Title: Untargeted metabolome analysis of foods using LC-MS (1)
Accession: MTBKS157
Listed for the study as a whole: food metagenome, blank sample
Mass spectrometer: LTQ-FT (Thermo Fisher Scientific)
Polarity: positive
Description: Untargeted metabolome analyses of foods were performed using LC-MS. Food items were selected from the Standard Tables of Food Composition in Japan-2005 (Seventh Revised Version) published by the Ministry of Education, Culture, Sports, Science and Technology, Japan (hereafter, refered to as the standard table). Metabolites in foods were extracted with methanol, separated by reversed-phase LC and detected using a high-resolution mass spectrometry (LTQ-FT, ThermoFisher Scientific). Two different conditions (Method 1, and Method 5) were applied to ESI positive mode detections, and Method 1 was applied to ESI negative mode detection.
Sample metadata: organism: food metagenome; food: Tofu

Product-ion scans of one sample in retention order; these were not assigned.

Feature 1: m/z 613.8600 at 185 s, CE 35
[507.895, 10000]

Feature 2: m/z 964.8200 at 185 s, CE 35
[272.383, 10000]

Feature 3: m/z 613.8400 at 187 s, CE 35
[185.894, 10000]

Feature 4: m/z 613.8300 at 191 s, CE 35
[278.873, 10000]

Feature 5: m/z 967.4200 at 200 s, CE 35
[582.849, 10000]

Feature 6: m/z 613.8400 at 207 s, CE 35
[307.745, 10000]
[412.186, 8804]

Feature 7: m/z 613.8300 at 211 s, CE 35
[313.954, 10000]

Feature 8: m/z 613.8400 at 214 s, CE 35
[383.510, 10000]

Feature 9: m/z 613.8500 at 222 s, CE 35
[496.863, 10000]

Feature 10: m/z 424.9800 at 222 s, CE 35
[300.814, 10000]

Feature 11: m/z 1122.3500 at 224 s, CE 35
[834.600, 10000]

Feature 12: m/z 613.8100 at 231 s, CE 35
[486.781, 10000]

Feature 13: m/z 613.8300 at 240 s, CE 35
[199.989, 10000]

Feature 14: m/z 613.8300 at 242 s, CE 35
[552.814, 10000]

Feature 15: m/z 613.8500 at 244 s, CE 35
[514.657, 10000]

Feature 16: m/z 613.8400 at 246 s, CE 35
[359.167, 10000]
[499.531, 3152]

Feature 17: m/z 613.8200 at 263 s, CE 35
[540.502, 10000]

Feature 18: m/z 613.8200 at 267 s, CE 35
[397.625, 10000]

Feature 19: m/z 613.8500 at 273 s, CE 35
[592.828, 10000]

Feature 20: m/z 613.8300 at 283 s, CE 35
[453.049, 5122]
[582.558, 10000]
[602.320, 7300]

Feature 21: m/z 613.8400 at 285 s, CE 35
[363.758, 10000]

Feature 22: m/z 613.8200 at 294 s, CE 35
[156.475, 10000]
[325.702, 5049]
[499.239, 4124]

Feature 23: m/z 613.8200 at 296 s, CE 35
[516.677, 10000]

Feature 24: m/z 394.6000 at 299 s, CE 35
[378.634, 10000]

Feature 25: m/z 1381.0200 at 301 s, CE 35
[392.089, 10000]
[475.758, 2212]
[506.470, 2876]
[948.135, 2583]
[1294.784, 7427]

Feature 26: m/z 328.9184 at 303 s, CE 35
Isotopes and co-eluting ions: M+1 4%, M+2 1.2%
[287.748, 10000]

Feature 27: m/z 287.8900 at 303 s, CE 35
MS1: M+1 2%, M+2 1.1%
[246.884, 10000]
[264.706, 1031]

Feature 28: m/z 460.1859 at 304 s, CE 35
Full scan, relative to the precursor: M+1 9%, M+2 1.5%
[307.070, 1815]
[316.241, 1929]
[369.936, 552]
[413.460, 324]
[414.810, 635]
[419.186, 10000]
[439.774, 7798]
[448.315, 997]
[450.755, 1315]
[452.002, 931]

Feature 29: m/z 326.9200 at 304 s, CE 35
[215.195, 776]
[228.121, 447]
[233.098, 344]
[247.171, 382]
[248.904, 335]
[250.880, 3877]
[270.259, 10000]
[285.798, 4292]
[297.239, 727]
[303.967, 1971]
[317.877, 469]

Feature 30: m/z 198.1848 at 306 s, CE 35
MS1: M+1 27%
[80.940, 5151]
[82.966, 5332]
[83.979, 1417]
[92.956, 825]
[94.968, 1428]
[97.002, 10000]
[110.882, 2152]
[114.083, 3191]
[125.031, 3799]
[136.955, 922]
[157.028, 2349]
[163.126, 5571]
[174.889, 1096]
[180.156, 6680]
